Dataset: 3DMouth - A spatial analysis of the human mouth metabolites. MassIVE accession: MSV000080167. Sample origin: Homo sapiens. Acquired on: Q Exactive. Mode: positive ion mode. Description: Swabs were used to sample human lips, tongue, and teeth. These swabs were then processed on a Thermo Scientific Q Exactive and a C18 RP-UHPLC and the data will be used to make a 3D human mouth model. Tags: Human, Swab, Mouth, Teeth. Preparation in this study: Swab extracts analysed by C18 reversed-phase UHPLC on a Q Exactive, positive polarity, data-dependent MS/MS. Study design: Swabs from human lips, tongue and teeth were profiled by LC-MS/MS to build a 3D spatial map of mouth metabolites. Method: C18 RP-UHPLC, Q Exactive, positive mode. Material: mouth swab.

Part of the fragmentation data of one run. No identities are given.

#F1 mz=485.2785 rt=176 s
M/Z  int
89.061  7
95.016  28
103.076  100
104.080  5
109.032  5
121.032  7
123.092  9
127.088  4
135.047  4
145.068  5
147.047  35
147.102  14
165.058  6
191.073  12
233.128  4

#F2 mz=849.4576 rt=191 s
M/Z  int
111.044  5
114.092  38
155.070  25
158.117  100
159.121  8
173.081  13
217.107  7
849.458  26

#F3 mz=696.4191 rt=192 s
M/Z  int
87.045  5
89.060  8
95.016  16
103.076  100
104.080  5
117.091  7
121.032  6
133.087  5
147.047  39
147.101  31
165.058  7
191.073  22
235.099  9

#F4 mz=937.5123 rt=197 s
M/Z  int
111.044  5
114.092  38
155.070  30
158.117  100
159.121  8
173.081  7
217.107  5
937.511  17

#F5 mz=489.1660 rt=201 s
M/Z  int
145.017  6
163.028  31
181.038  6
207.054  5
251.080  100
252.083  10
255.053  8
273.064  39
274.067  4
291.075  10
361.116  31
362.120  6
489.165  73

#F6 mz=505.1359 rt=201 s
M/Z  int
116.963  7
123.092  17
167.118  10
179.000  68
245.010  12
245.047  23
267.052  34
271.026  67
272.029  10
288.028  44
289.036  81
290.039  14
306.039  10
315.052  17
355.083  10
377.089  100
378.092  22
505.136  95

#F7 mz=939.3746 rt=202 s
M/Z  int
163.028  6
251.080  50
252.083  4
273.064  19
291.075  5
361.117  24
489.164  100
490.167  24

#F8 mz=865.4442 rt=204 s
M/Z  int
123.092  85
124.095  6
149.071  15
167.081  48
315.145  100
316.148  21
397.223  25
398.225  7

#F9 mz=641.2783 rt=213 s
M/Z  int
155.070  2
173.081  1
193.100  1
217.110  1
337.127  2
345.152  3
407.176  1
493.215  5
494.218  1
519.123  1
519.194  19
520.197  6
641.279  100

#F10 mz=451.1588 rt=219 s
M/Z  int
111.044  4
114.092  21
115.095  1
129.055  2
155.070  19
156.074  1
173.081  11
177.127  2
217.107  11
219.076  9
229.154  2
237.087  1
249.148  2
261.133  3
407.169  2
433.207  5
434.211  2
451.159  100

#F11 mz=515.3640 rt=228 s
M/Z  int
89.061  27
103.076  100
104.080  9
107.072  9
111.044  8
133.088  11
147.101  36
155.070  19
156.074  8
173.081  16
217.107  21
218.110  15
219.076  24
220.079  18
281.118  8
282.117  8
498.215  12
515.362  34

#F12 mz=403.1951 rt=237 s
M/Z  int
83.050  8
111.044  14
127.075  5
129.055  8
155.070  100
156.073  9
187.096  21

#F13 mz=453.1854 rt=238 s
M/Z  int
83.050  5
111.044  15
129.055  5
155.070  59
156.073  7
173.081  32
174.084  4
175.050  8
217.107  28
218.110  4
219.076  100
220.079  14
237.087  11
261.133  17
263.103  4
281.113  7
325.139  5
453.184  7

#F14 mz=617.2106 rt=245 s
M/Z  int
103.076  9
147.101  3
163.028  15
181.038  4
251.080  76
252.083  7
255.053  5
273.064  42
274.067  6
291.075  15
317.090  4
339.111  4
361.117  26
362.120  4
489.164  44
490.167  11
617.211  100

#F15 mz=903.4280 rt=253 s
M/Z  int
83.050  6
111.044  18
129.055  6
149.071  22
155.070  100
156.074  9
173.081  27
193.097  24
217.107  28
241.097  6
259.108  24
261.133  10
303.134  8
365.170  20
433.206  16
581.270  6
649.304  7
903.430  6

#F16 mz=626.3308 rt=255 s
M/Z  int
89.060  10
111.044  20
155.070  100
156.074  10
173.081  34
193.097  12
217.107  28
231.113  10
259.107  52
260.111  9
261.133  10
303.133  12
365.170  10
389.180  11
433.206  12
581.270  42
582.273  16
609.311  12

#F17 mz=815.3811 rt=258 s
M/Z  int
111.044  21
129.055  6
149.071  23
155.070  100
156.074  8
173.081  53
175.050  6
175.087  6
193.097  28
213.102  15
217.107  50
259.107  36
260.111  7
261.133  8
365.170  24
389.180  11
433.206  23
581.270  8

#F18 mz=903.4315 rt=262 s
M/Z  int
83.050  6
111.044  17
129.055  6
149.071  20
155.070  100
156.074  8
173.081  30
175.050  6
175.087  6
193.097  25
213.102  12
217.107  39
259.107  29
261.133  11
365.170  16
389.180  6
433.206  20
649.306  10

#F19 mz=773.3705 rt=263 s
M/Z  int
111.044  22
129.055  7
149.071  23
155.070  100
156.074  9
173.082  34
193.097  20
217.108  50
255.134  6
259.108  24
261.133  14
365.170  18
389.175  10
433.206  36
434.210  8
581.271  6
687.333  14
711.335  6

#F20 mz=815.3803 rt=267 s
M/Z  int
111.044  23
129.055  8
149.071  20
155.070  100
156.074  8
173.081  52
175.050  6
193.097  27
213.102  10
217.107  49
231.113  8
259.107  39
261.133  7
303.133  7
365.170  24
389.180  10
433.206  23
581.269  7

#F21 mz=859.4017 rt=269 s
M/Z  int
83.050  6
111.044  19
129.055  7
149.071  15
155.070  100
156.074  9
173.081  40
175.087  15
193.097  31
213.102  8
217.107  43
259.107  30
261.133  12
303.139  10
365.170  17
389.180  14
433.206  16
605.280  9

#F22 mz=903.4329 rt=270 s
M/Z  int
83.050  6
111.044  20
149.071  16
155.070  100
156.073  8
173.081  29
193.097  23
213.102  8
217.107  38
231.112  7
259.107  31
261.133  11
303.133  6
365.170  19
389.180  5
433.206  20
581.270  6
649.305  9

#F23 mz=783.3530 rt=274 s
M/Z  int
83.050  11
111.044  53
129.055  24
149.071  21
155.070  100
173.081  61
185.081  16
193.097  14
217.107  46
229.107  14
259.107  20
273.097  11
365.170  12
401.181  30
433.207  13
617.280  37
618.283  14
783.354  17

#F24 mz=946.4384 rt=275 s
M/Z  int
111.044  22
128.071  21
149.071  27
155.070  100
156.076  7
173.081  29
192.077  18
193.100  16
217.107  38
219.076  21
236.103  7
255.134  13
259.108  18
261.133  11
365.171  16
408.176  17
433.206  17
649.307  8

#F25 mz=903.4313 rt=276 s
M/Z  int
86.098  7
111.044  19
129.055  6
149.071  18
155.070  100
156.076  7
173.081  32
175.087  9
193.097  21
213.106  6
217.107  38
259.107  30
261.133  11
303.134  6
365.170  18
389.180  6
433.208  19
649.308  10

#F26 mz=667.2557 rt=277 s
M/Z  int
89.060  1
103.076  5
111.044  3
147.101  2
155.070  16
173.081  7
195.050  1
200.237  2
217.107  8
219.076  5
225.043  6
261.133  2
389.180  3
433.206  3
493.215  3
501.184  1
519.194  2
667.258  100

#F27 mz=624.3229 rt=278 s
M/Z  int
89.060  10
103.076  37
111.044  16
113.060  100
114.063  7
147.101  12
155.070  96
156.073  9
173.081  31
175.097  10
217.107  42
225.043  54
226.043  12
227.022  8
261.133  14
329.159  14
433.206  38
434.210  10

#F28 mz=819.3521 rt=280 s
M/Z  int
83.051  1
84.082  1
86.098  2
111.044  4
129.056  2
140.070  2
155.070  19
156.076  1
173.081  7
217.110  6
219.077  3
259.080  1
389.188  2
433.214  2
703.313  2
775.370  1
819.352  100

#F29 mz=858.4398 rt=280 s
M/Z  int
103.076  20
111.044  20
155.070  100
156.074  10
158.117  11
173.081  41
175.086  11
193.097  8
217.107  52
218.110  6
227.022  15
241.038  10
259.048  10
261.133  15
389.180  9
433.207  36
434.211  9
649.306  15

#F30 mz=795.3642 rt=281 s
M/Z  int
83.050  5
111.044  19
129.055  7
155.070  100
156.074  8
173.081  59
174.084  5
217.107  45
218.110  5
259.107  6
261.133  4
345.154  4
389.180  14
433.206  22
434.210  5
649.306  6

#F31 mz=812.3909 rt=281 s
M/Z  int
83.050  5
111.044  19
129.055  7
155.070  100
156.074  8
173.081  68
174.084  7
217.107  56
218.110  6
259.107  7
345.154  5
389.180  19
433.206  35
434.210  8
561.253  6
605.280  5
649.306  10
797.369  6

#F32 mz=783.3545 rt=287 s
M/Z  int
83.050  11
111.044  49
129.055  23
149.071  23
155.070  100
173.081  60
185.081  25
193.097  25
213.102  13
217.107  46
229.107  12
231.113  12
259.107  43
365.170  30
401.180  46
402.184  10
617.279  18
783.352  13

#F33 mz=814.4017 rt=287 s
M/Z  int
83.050  5
87.045  48
103.076  7
111.046  16
129.055  5
155.070  100
156.074  9
173.081  30
217.107  46
218.114  5
261.133  11
303.143  14
377.088  4
389.180  8
433.206  36
434.210  10
519.243  5
649.305  10

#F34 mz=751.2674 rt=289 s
M/Z  int
87.045  1
89.061  1
103.076  3
123.093  1
147.103  1
149.071  2
155.072  3
173.083  1
217.111  1
219.079  1
251.080  2
273.069  1
361.117  2
751.267  100

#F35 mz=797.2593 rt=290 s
M/Z  int
87.045  11
155.070  23
163.028  9
173.081  5
217.107  8
251.080  92
252.083  9
255.054  5
273.064  22
291.075  5
317.090  6
361.116  100
362.120  16
433.206  4
471.153  24
472.157  6
577.214  4

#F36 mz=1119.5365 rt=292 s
M/Z  int
83.050  7
111.044  17
129.055  5
149.071  14
155.070  100
156.073  8
173.081  27
175.087  5
193.097  20
213.102  9
217.107  35
259.107  28
261.133  8
365.170  14
389.181  6
433.206  18
581.269  5
649.306  9

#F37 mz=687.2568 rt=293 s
M/Z  int
103.076  1
111.046  1
114.093  1
149.071  1
155.070  4
156.076  1
173.083  2
193.100  1
217.107  2
219.076  1
365.174  1
433.215  1
687.262  100

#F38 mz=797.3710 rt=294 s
M/Z  int
83.050  7
111.044  22
129.055  7
149.071  11
155.070  100
156.074  8
173.081  24
175.050  8
193.097  18
213.102  9
217.107  22
231.113  18
241.097  8
259.107  57
260.111  9
303.133  17
365.170  9
797.369  13

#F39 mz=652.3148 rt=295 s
M/Z  int
83.050  9
111.044  20
112.048  6
127.075  5
155.070  100
156.073  47
157.075  21
173.081  23
174.084  11
175.086  6
217.107  25
218.110  16
219.112  10
607.285  5
652.314  10

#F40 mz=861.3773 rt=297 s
M/Z  int
107.070  8
111.044  25
149.071  39
155.070  100
156.073  8
173.081  28
175.050  8
175.086  11
193.097  31
213.102  12
217.107  41
219.076  47
259.107  38
261.133  9
323.113  9
365.170  29
433.206  18
581.270  8

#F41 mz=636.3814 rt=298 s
M/Z  int
89.060  5
95.016  4
103.076  100
104.079  5
147.047  14
147.101  26
191.073  6
207.087  5
251.112  5

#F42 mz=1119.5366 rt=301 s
M/Z  int
83.050  7
111.044  18
129.055  5
149.071  11
155.070  100
156.073  8
173.081  27
175.050  5
193.097  18
213.102  8
217.107  32
231.113  7
259.107  32
261.133  9
303.133  7
365.170  14
433.207  14
649.306  6

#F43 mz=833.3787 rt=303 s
M/Z  int
83.050  10
101.060  6
111.044  42
123.081  4
129.055  17
147.065  5
155.070  100
156.074  9
173.081  41
175.075  5
199.096  4
217.107  37
229.107  13
389.180  8
433.206  11
833.377  56

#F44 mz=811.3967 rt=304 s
M/Z  int
83.050  6
99.044  4
101.060  52
111.044  15
127.075  4
129.055  5
149.071  6
155.070  100
156.074  9
173.081  26
217.107  38
218.110  4
261.133  9
317.159  9
389.180  6
433.207  22
434.209  6
649.306  7

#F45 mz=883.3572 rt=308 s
M/Z  int
83.051  1
111.044  3
155.070  17
156.074  1
173.081  7
217.107  7
261.134  1
389.180  2
405.163  1
433.206  4
561.252  1
649.314  1
691.305  1
709.314  3
717.286  2
735.295  2
736.296  1
883.357  100

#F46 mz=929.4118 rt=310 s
M/Z  int
83.050  7
111.044  18
127.075  4
129.055  4
155.070  100
156.073  9
173.081  29
217.107  36
219.076  42
220.079  5
261.133  7
263.102  4
281.113  5
325.139  4
389.180  6
433.206  14
649.306  5

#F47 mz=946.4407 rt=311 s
M/Z  int
83.050  6
111.044  18
155.070  100
156.073  9
173.081  30
217.107  42
219.076  46
220.079  5
261.133  10
263.102  5
281.113  7
325.139  5
389.180  6
433.206  20
434.210  5
435.174  5
649.306  9
929.411  6

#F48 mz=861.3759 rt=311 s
M/Z  int
111.044  25
149.071  39
155.070  100
156.074  8
173.081  31
175.087  9
193.097  30
213.102  8
217.107  39
219.076  46
231.113  7
241.097  7
259.107  40
261.133  8
303.133  8
323.113  9
365.170  28
433.206  18

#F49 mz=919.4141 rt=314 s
M/Z  int
86.098  1
129.104  1
155.070  1
399.171  1
469.213  1
473.198  1
543.241  1
615.258  1
685.317  1
689.296  1
759.340  1
919.413  100

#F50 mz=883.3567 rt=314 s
M/Z  int
83.050  2
111.044  4
129.055  2
149.071  2
155.070  24
156.076  1
173.081  9
217.107  9
219.077  4
261.133  2
389.180  3
433.206  4
649.307  1
709.311  2
710.335  1
717.296  1
735.294  2
883.357  100

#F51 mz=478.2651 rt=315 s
M/Z  int
83.050  11
83.087  9
101.060  14
111.044  30
115.076  6
127.076  13
129.055  17
149.071  8
155.070  100
156.076  12
173.081  32
184.074  7
208.102  6
217.107  29
261.134  5
389.180  8
433.206  40
478.269  7

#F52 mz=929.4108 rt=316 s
M/Z  int
83.050  6
111.044  19
129.055  6
155.070  100
156.073  9
173.081  30
217.107  38
218.110  4
219.076  42
220.079  5
261.133  7
263.102  4
281.113  6
325.139  4
389.180  6
433.206  17
435.174  5
649.307  7

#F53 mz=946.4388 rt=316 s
M/Z  int
83.050  6
111.044  17
129.055  6
155.070  100
156.074  9
173.081  31
217.107  40
219.076  42
220.079  5
261.133  9
281.113  7
325.139  5
389.181  6
433.206  22
434.210  5
435.174  6
649.306  10
929.411  7

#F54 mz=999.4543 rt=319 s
M/Z  int
83.050  10
111.044  38
129.055  15
149.071  16
155.070  100
173.081  46
185.081  14
193.097  22
213.102  10
217.107  35
229.111  8
231.116  10
259.107  45
303.133  9
365.171  23
401.180  31
433.206  12
617.281  8

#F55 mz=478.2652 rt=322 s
M/Z  int
83.051  14
89.061  10
101.061  26
103.077  15
111.046  23
113.061  12
115.077  10
123.093  12
127.077  24
149.071  16
155.070  100
156.076  13
173.083  30
184.074  10
217.111  36
336.291  30
337.293  14
433.206  45

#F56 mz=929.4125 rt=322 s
M/Z  int
83.050  6
107.071  5
111.044  20
127.075  4
155.070  100
156.074  9
173.081  28
217.107  37
219.076  47
220.079  6
261.133  8
281.113  8
325.139  7
389.180  6
433.206  18
434.210  4
435.174  6
649.305  8

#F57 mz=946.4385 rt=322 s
M/Z  int
83.050  5
107.071  5
111.044  18
155.070  100
156.074  8
173.081  30
217.107  40
219.076  48
220.080  6
261.133  10
281.113  9
325.139  7
389.180  6
433.206  20
434.210  5
435.174  6
649.306  9
929.411  5

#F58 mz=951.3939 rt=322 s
M/Z  int
155.070  1
219.080  1
473.208  1
759.357  1
777.368  1
907.404  2
908.409  1
951.394  100

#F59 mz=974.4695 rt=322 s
M/Z  int
83.050  5
111.044  16
129.055  5
155.070  100
156.074  9
173.081  32
217.107  43
219.076  49
220.080  6
261.133  11
281.113  11
325.139  7
389.180  8
433.206  26
434.210  6
435.175  8
649.307  13
929.412  7

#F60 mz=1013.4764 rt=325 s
M/Z  int
83.050  7
111.044  20
149.071  10
155.070  100
156.074  9
173.081  24
193.097  16
213.102  6
217.107  20
231.112  14
241.097  7
251.080  13
259.107  47
260.111  7
303.134  15
361.116  19
365.170  8
433.206  8

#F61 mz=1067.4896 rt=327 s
M/Z  int
83.050  10
101.060  6
111.044  31
127.075  5
129.055  14
155.070  100
156.074  9
173.081  46
185.081  8
200.237  15
201.240  7
217.107  33
229.107  9
261.133  6
389.180  10
401.180  17
433.206  12
617.279  7

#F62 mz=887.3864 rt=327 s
M/Z  int
155.072  1
887.387  100

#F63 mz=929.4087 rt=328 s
M/Z  int
83.050  7
111.044  19
129.055  4
155.070  100
156.074  11
173.081  28
217.107  36
219.076  41
220.079  6
261.133  8
263.102  4
281.113  6
325.139  7
389.180  7
433.206  19
434.210  5
435.172  4
649.307  7

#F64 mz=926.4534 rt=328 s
M/Z  int
83.050  6
111.044  14
127.075  4
129.055  4
155.070  100
156.074  9
173.081  24
217.107  23
261.133  4
389.180  5
433.207  7
865.405  8
866.408  6
909.431  5

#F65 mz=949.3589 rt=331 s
M/Z  int
111.044  5
130.159  6
155.070  36
163.028  20
173.080  8
181.038  6
217.107  8
251.080  100
252.083  8
255.054  7
273.064  41
274.067  5
291.075  11
317.089  6
361.117  41
471.153  6
865.408  7
949.357  35

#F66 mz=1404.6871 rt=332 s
M/Z  int
83.050  7
111.044  15
127.075  4
129.055  5
155.070  100
156.074  11
173.081  24
217.107  29
218.110  4
261.133  9
389.180  6
433.206  11
649.306  7

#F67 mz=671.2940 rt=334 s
M/Z  int
83.050  2
103.076  2
111.044  5
123.092  2
127.075  1
129.055  2
149.071  1
155.070  20
156.074  2
173.081  6
208.101  2
217.107  6
218.110  1
261.132  1
316.152  1
433.207  2
452.179  1
671.288  100

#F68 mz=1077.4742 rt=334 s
M/Z  int
83.050  6
111.044  20
149.071  28
155.070  100
156.074  8
173.081  25
175.087  7
193.097  25
217.107  32
219.076  34
231.112  7
241.097  8
259.107  32
261.133  5
303.133  9
365.170  22
433.206  10
581.270  6

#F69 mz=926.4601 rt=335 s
M/Z  int
83.050  6
111.044  16
129.055  6
155.070  100
156.073  7
173.081  28
199.096  5
217.107  28
261.133  6
389.180  7
433.206  11
909.432  5

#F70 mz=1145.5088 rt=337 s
M/Z  int
83.050  7
111.044  17
127.075  4
129.055  5
155.070  100
156.073  8
173.081  27
217.107  30
219.076  33
261.133  6
389.180  6
433.206  11
649.305  5

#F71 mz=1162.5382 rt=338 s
M/Z  int
83.050  6
111.044  17
127.075  4
129.055  5
155.070  100
156.073  8
173.081  28
217.107  33
219.076  36
220.079  4
261.133  7
281.113  5
325.139  4
389.180  6
433.206  14
435.175  4
649.305  7

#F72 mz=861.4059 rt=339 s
M/Z  int
83.050  3
111.044  6
123.093  4
129.056  2
149.071  6
155.070  25
156.073  2
158.117  2
173.081  8
193.100  3
217.107  7
219.076  4
259.108  3
270.315  23
271.319  3
365.171  2
433.215  2
861.407  100

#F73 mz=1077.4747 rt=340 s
M/Z  int
111.044  22
149.071  31
155.070  100
156.073  8
173.081  27
175.050  6
175.087  8
193.097  25
213.102  8
217.107  33
219.076  34
231.113  7
259.107  35
261.133  8
303.133  7
323.113  9
365.170  22
433.206  13

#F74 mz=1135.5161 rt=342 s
M/Z  int
103.076  1
111.045  1
155.070  5
173.083  1
217.110  1
270.315  16
271.319  4
473.206  1
543.251  1
664.361  1
689.312  1
831.384  1
1135.513  100
